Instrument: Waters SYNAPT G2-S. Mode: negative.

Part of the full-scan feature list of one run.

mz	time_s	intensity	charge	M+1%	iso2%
101.945	344	1.7e2	-	-	-
135.055	344	1.6e2	-	-	-
267.158	347	3.0e2	-	-	-
169.095	347	1.8e2	-	-	-
243.198	347	1.7e2	-	-	-
943.561	347	1.6e2	-	-	-
295.170	352	2.6e2	-	-	-
156.903	352	2.3e2	-	-	-
323.117	352	2.0e2	-	-	-
161.011	352	2.0e2	-	-	-
196.990	352	1.9e2	-	-	-
239.094	352	1.8e2	-	-	-
365.224	352	1.8e2	-	-	-
118.976	352	1.7e2	-	-	-
316.942	352	1.5e2	-	-	-
425.162	352	1.4e2	-	-	-
199.104	352	1.4e2	-	-	-
571.319	352	1.4e2	-	-	-
365.151	352	1.2e2	-	-	-
457.300	355	3.2e2	-	-	-
243.182	355	2.4e2	-	-	-
294.133	355	2.2e2	-	-	-
267.196	355	2.1e2	-	-	-
145.060	355	1.5e2	-	-	-
839.415	355	1.5e2	-	-	-
443.283	355	1.4e2	-	-	-
239.069	358	3.1e2	-	-	-
351.175	358	2.6e2	-	-	-
489.277	358	2.1e2	-	-	-
529.278	358	1.7e2	-	-	-
383.133	358	1.3e2	-	-	-
322.209	361	2.5e2	-	-	-
171.074	361	2.2e2	-	-	-
344.127	361	1.8e2	-	-	-
241.112	361	1.7e2	-	-	-
143.998	361	1.6e2	-	-	-
377.153	361	1.4e2	-	-	-
299.143	361	1.4e2	-	-	-
225.153	361	1.4e2	-	-	-
145.000	361	1.3e2	-	-	-
209.107	361	1.2e2	-	-	-
323.183	364	2.6e2	-	-	-
527.282	364	2.4e2	-	-	-
387.273	364	1.9e2	-	-	-
327.211	364	1.7e2	-	-	-
261.066	364	1.6e2	-	-	-
367.273	364	1.4e2	-	-	-
208.030	364	1.3e2	-	-	-
474.264	364	1.1e2	-	-	-
658.354	367	2.7e2	-	-	-
258.057	367	2.0e2	-	-	-
263.166	367	2.0e2	-	-	-
239.074	367	1.8e2	-	-	-
327.258	367	1.8e2	-	-	-
441.185	367	1.6e2	-	-	-
398.216	367	1.5e2	-	-	-
265.109	367	1.5e2	-	-	-
423.150	367	1.4e2	-	-	-
399.261	367	1.4e2	-	-	-
614.359	367	1.3e2	-	-	-
285.205	370	2.5e2	-	-	-
295.153	370	2.4e2	-	-	-
146.996	370	2.0e2	-	-	-
1031.494	370	2.0e2	-	-	-
186.052	370	1.9e2	-	-	-
510.284	370	1.6e2	-	-	-
190.020	370	1.2e2	-	-	-
323.160	373	2.6e2	-	-	-
159.901	373	2.3e2	-	-	-
571.313	373	2.0e2	-	-	-
211.138	373	1.9e2	-	-	-
154.071	373	1.4e2	-	-	-
228.163	373	1.2e2	-	-	-
208.991	376	2.2e2	-	-	-
101.992	376	1.6e2	-	-	-
401.110	376	1.6e2	-	-	-
301.163	376	1.6e2	-	-	-
738.427	376	1.4e2	-	-	-
411.334	376	1.4e2	-	-	-
183.110	376	1.2e2	-	-	-
166.934	381	2.6e2	-	-	-
505.330	381	2.4e2	-	-	-
337.162	381	2.2e2	-	-	-
353.129	381	2.0e2	-	-	-
187.141	381	1.8e2	-	-	-
295.117	381	1.6e2	-	-	-
287.148	381	1.6e2	-	-	-
421.212	384	3.1e2	-	-	-
424.162	384	3.1e2	-	-	-
382.164	384	2.7e2	-	-	-
391.238	384	2.2e2	-	-	-
263.080	384	2.1e2	-	-	-
214.055	384	1.9e2	-	-	-
295.183	384	1.7e2	-	-	-
293.208	384	1.7e2	-	-	-
365.226	384	1.6e2	-	-	-
144.933	384	1.6e2	-	-	-
471.312	384	1.5e2	-	-	-
437.178	384	1.4e2	-	-	-
222.045	384	1.4e2	-	-	-
963.560	387	2.4e2	-	-	-
381.145	387	1.8e2	-	-	-
297.166	387	1.8e2	-	-	-
383.133	387	1.5e2	-	-	-
620.971	387	1.5e2	-	-	-
311.217	387	1.5e2	-	-	-
213.154	387	1.4e2	-	-	-
354.141	387	1.4e2	-	-	-
281.105	387	1.3e2	-	-	-
144.991	390	2.1e2	-	-	-
429.139	390	2.0e2	-	-	-
497.305	390	1.8e2	-	-	-
350.118	390	1.7e2	-	-	-
498.278	390	1.7e2	-	-	-
93.046	390	1.6e2	-	-	-
238.074	390	1.5e2	-	-	-
281.139	390	1.4e2	-	-	-
365.151	390	1.4e2	-	-	-
544.283	390	1.2e2	-	-	-
449.272	390	1.2e2	-	-	-
216.050	393	2.8e2	-	-	-
298.954	393	2.2e2	-	-	-
519.346	393	2.1e2	-	-	-
331.115	393	1.7e2	-	-	-
209.088	393	1.6e2	-	-	-
210.081	393	1.6e2	-	-	-
214.022	393	1.4e2	-	-	-
1031.484	396	3.0e2	-	-	-
806.350	396	2.6e2	-	-	-
382.170	396	2.2e2	-	-	-
299.147	396	2.0e2	-	-	-
968.584	396	1.8e2	-	-	-
253.082	396	1.6e2	-	-	-
295.175	399	2.2e2	-	-	-
323.118	399	2.1e2	-	-	-
239.065	399	1.9e2	-	-	-
229.148	399	1.9e2	-	-	-
497.313	399	1.7e2	-	-	-
367.203	399	1.5e2	-	-	-
492.325	399	1.5e2	-	-	-
235.067	399	1.4e2	-	-	-
161.011	399	1.2e2	-	-	-
256.238	402	2.5e2	-	-	-
186.044	402	2.4e2	-	-	-
387.103	402	2.1e2	-	-	-
557.302	402	1.7e2	-	-	-
461.141	402	1.7e2	-	-	-
159.075	402	1.6e2	-	-	-
271.191	402	1.6e2	-	-	-
152.045	405	2.7e2	-	-	-
655.378	405	2.1e2	-	-	-
195.031	405	1.5e2	-	-	-
185.088	405	1.5e2	-	-	-
225.083	405	1.4e2	-	-	-
355.203	405	1.4e2	-	-	-
171.992	405	1.2e2	-	-	-
329.191	405	1.0e2	-	-	-
640.409	409	2.5e2	-	-	-
239.095	409	1.9e2	-	-	-
100.937	409	1.7e2	-	-	-
579.208	409	1.6e2	-	-	-
337.178	413	2.9e2	-	-	-
963.572	413	2.7e2	1	57	-
337.162	413	2.3e2	-	-	-
128.939	413	2.3e2	-	-	-
257.176	413	1.7e2	-	-	-
341.262	413	1.7e2	-	-	-
235.070	413	1.5e2	-	-	-
269.177	413	1.4e2	-	-	-
627.093	413	1.2e2	-	-	-
169.095	413	1.2e2	-	-	-
279.235	416	2.3e2	-	-	-
499.340	416	2.1e2	-	-	-
143.998	416	2.0e2	-	-	-
514.295	416	2.0e2	-	-	-
839.415	416	1.9e2	-	-	-
225.155	416	1.8e2	-	-	-
379.208	416	1.6e2	-	-	-
292.985	416	1.5e2	-	-	-
215.170	416	1.5e2	-	-	-
280.164	416	1.2e2	-	-	-
160.900	419	2.1e2	-	-	-
313.100	419	1.8e2	-	-	-
309.203	419	1.7e2	-	-	-
323.151	419	1.5e2	-	-	-
379.165	419	1.4e2	-	-	-
655.399	419	1.2e2	-	-	-
333.128	422	2.8e2	-	-	-
249.980	422	2.0e2	-	-	-
383.343	422	1.9e2	-	-	-
279.125	422	1.9e2	-	-	-
237.083	422	1.7e2	-	-	-
367.206	422	1.7e2	-	-	-
282.251	422	1.6e2	-	-	-
405.180	422	1.4e2	-	-	-
641.387	422	1.3e2	-	-	-
223.068	422	1.2e2	-	-	-
942.573	425	2.5e2	-	-	-
243.162	425	1.9e2	-	-	-
176.969	425	1.7e2	-	-	-
173.126	425	1.5e2	-	-	-
261.069	425	1.5e2	-	-	-
251.021	428	2.3e2	-	-	-
469.262	428	1.7e2	-	-	-
131.002	428	1.4e2	-	-	-
251.097	431	2.3e2	-	-	-
313.197	431	1.7e2	-	-	-
281.105	431	1.5e2	-	-	-
215.170	431	1.5e2	-	-	-
159.903	431	1.4e2	-	-	-
368.226	431	1.2e2	-	-	-
225.154	434	1.9e2	-	-	-
227.170	434	1.8e2	-	-	-
181.060	434	1.6e2	-	-	-
214.056	434	1.6e2	-	-	-
196.991	434	1.6e2	-	-	-
599.343	434	1.6e2	-	-	-
402.153	434	1.5e2	-	-	-
409.133	434	1.4e2	-	-	-
270.211	438	2.1e2	-	-	-
181.018	438	2.0e2	-	-	-
367.276	438	1.7e2	-	-	-
1065.567	438	1.5e2	-	-	-
943.575	438	1.5e2	-	-	-
185.090	438	1.5e2	-	-	-
199.033	438	1.4e2	-	-	-
552.468	438	1.3e2	-	-	-
393.220	438	1.2e2	-	-	-
313.103	441	2.4e2	-	-	-
239.070	441	2.2e2	-	-	-
224.062	441	2.1e2	-	-	-
223.103	441	1.8e2	-	-	-
275.094	441	1.8e2	-	-	-
544.284	441	1.8e2	-	-	-
338.201	441	1.7e2	-	-	-
157.940	441	1.5e2	-	-	-
612.278	441	1.5e2	-	-	-
306.075	441	1.4e2	-	-	-
116.932	444	2.4e2	-	-	-
283.154	444	2.4e2	-	-	-
951.606	444	1.9e2	-	-	-
86.998	444	1.9e2	-	-	-
327.122	444	1.8e2	-	-	-
411.150	444	1.7e2	-	-	-
327.214	444	1.4e2	-	-	-
182.017	444	1.3e2	-	-	-
308.147	444	1.3e2	-	-	-
942.564	448	2.9e2	-	-	-
219.107	448	2.5e2	-	-	-
342.197	448	2.4e2	-	-	-
353.154	448	2.4e2	-	-	-
382.170	448	2.3e2	-	-	-
397.320	448	2.2e2	-	-	-
185.018	448	2.1e2	-	-	-
588.442	448	2.0e2	-	-	-
210.047	448	1.8e2	-	-	-
275.167	448	1.6e2	-	-	-
338.204	448	1.6e2	-	-	-
228.803	448	1.5e2	-	-	-
339.172	448	1.4e2	-	-	-
439.363	451	2.3e2	-	-	-
367.209	451	2.0e2	-	-	-
377.148	451	1.8e2	-	-	-
411.227	451	1.6e2	-	-	-
499.342	451	1.5e2	-	-	-
299.147	451	1.5e2	-	-	-
443.285	454	2.2e2	-	-	-
378.146	454	2.1e2	-	-	-
239.134	454	2.1e2	-	-	-
510.288	454	2.0e2	-	-	-
156.904	454	1.8e2	-	-	-
134.058	454	1.8e2	-	-	-
469.137	454	1.8e2	-	-	-
353.131	454	1.8e2	-	-	-
599.349	454	1.8e2	-	-	-
209.099	454	1.7e2	-	-	-
313.175	457	2.4e2	-	-	-
412.184	457	2.2e2	-	-	-
557.305	457	1.9e2	-	-	-
238.076	457	1.9e2	-	-	-
295.154	457	1.7e2	-	-	-
195.073	460	3.2e2	-	-	-
160.902	460	2.4e2	-	-	-
93.047	460	2.1e2	-	-	-
281.174	460	1.7e2	-	-	-
146.997	460	1.6e2	-	-	-
429.269	460	1.4e2	-	-	-
365.144	460	1.4e2	-	-	-
214.056	460	1.4e2	-	-	-
569.269	460	1.2e2	-	-	-
1031.490	463	2.0e2	-	-	-
254.045	463	1.8e2	-	-	-
171.991	463	1.7e2	-	-	-
397.357	463	1.6e2	-	-	-
278.139	463	1.4e2	-	-	-
239.169	463	1.4e2	-	-	-
616.316	463	1.2e2	-	-	-
190.020	463	1.2e2	-	-	-
1017.572	467	2.5e2	-	-	-
585.330	467	2.1e2	-	-	-
199.033	467	1.9e2	-	-	-
243.162	467	1.9e2	-	-	-
354.140	467	1.8e2	-	-	-
329.192	467	1.7e2	-	-	-
208.993	467	1.6e2	-	-	-
341.136	467	1.6e2	-	-	-
817.448	467	1.3e2	-	-	-
215.134	470	2.3e2	-	-	-
497.310	470	2.2e2	-	-	-
295.176	470	1.9e2	-	-	-
440.170	470	1.7e2	-	-	-
398.215	470	1.5e2	-	-	-
323.118	470	1.5e2	-	-	-
197.998	473	2.9e2	-	-	-
124.051	473	2.6e2	-	-	-
738.429	473	1.6e2	-	-	-
327.214	473	1.6e2	-	-	-
263.078	473	1.4e2	-	-	-
179.007	473	1.4e2	-	-	-
369.169	473	1.4e2	-	-	-
399.263	473	1.3e2	-	-	-
565.291	476	2.1e2	-	-	-
357.157	476	1.8e2	-	-	-
449.276	476	1.8e2	-	-	-
172.956	476	1.7e2	-	-	-
333.202	476	1.5e2	-	-	-
223.039	476	1.5e2	-	-	-
224.060	476	1.5e2	-	-	-
943.569	476	1.5e2	-	-	-
410.164	476	1.4e2	-	-	-
228.166	476	1.4e2	-	-	-
243.199	476	1.4e2	-	-	-
331.117	479	1.9e2	-	-	-
255.162	479	1.8e2	-	-	-
128.939	479	1.7e2	-	-	-
266.005	479	1.7e2	-	-	-
513.286	479	1.6e2	-	-	-
309.203	479	1.5e2	-	-	-
401.109	479	1.5e2	-	-	-
489.250	479	1.1e2	-	-	-
251.098	483	2.7e2	-	-	-
514.300	483	2.4e2	-	-	-
251.133	483	2.3e2	-	-	-
211.139	483	2.2e2	-	-	-
237.083	483	2.1e2	-	-	-
227.169	483	2.0e2	-	-	-
653.458	483	1.8e2	-	-	-
313.199	483	1.7e2	-	-	-
313.233	483	1.7e2	-	-	-
627.094	483	1.5e2	-	-	-
391.240	483	1.4e2	-	-	-
1032.492	483	1.3e2	-	-	-
1064.549	486	2.6e2	-	-	-
308.152	486	1.8e2	-	-	-
210.047	489	1.8e2	-	-	-
571.317	489	1.8e2	-	-	-
437.180	489	1.7e2	-	-	-
267.197	489	1.7e2	-	-	-
492.327	489	1.7e2	-	-	-
368.227	489	1.6e2	-	-	-
253.086	489	1.5e2	-	-	-
395.160	489	1.5e2	-	-	-
441.187	489	1.4e2	-	-	-
267.124	489	1.4e2	-	-	-
145.061	492	1.4e2	-	-	-
249.036	496	2.4e2	-	-	-
441.284	496	2.4e2	-	-	-
197.027	496	1.9e2	-	-	-
118.977	496	1.7e2	-	-	-
409.174	496	1.6e2	-	-	-
173.038	496	1.6e2	-	-	-
278.141	496	1.6e2	-	-	-
315.189	496	1.5e2	-	-	-
415.304	496	1.3e2	-	-	-
209.160	496	1.2e2	-	-	-
641.383	496	1.2e2	-	-	-
1176.664	499	3.1e2	-	-	-
186.045	499	2.8e2	-	-	-
280.966	499	2.2e2	-	-	-
453.377	499	2.0e2	-	-	-
217.115	499	1.8e2	-	-	-
503.295	499	1.8e2	-	-	-
667.018	499	1.4e2	-	-	-
196.068	502	2.8e2	-	-	-
365.191	502	2.7e2	-	-	-
431.171	502	2.7e2	-	-	-
327.122	502	2.2e2	-	-	-
439.257	502	2.1e2	-	-	-
277.179	502	2.0e2	-	-	-
208.992	502	1.8e2	-	-	-
209.088	502	1.6e2	-	-	-
365.149	502	1.5e2	-	-	-
237.115	502	1.5e2	-	-	-
193.104	502	1.3e2	-	-	-
323.147	502	1.2e2	-	-	-
598.473	505	1.8e2	-	-	-
243.182	505	1.7e2	-	-	-
505.329	505	1.5e2	-	-	-
423.146	505	1.4e2	-	-	-
1175.667	508	3.2e2	1	79	-
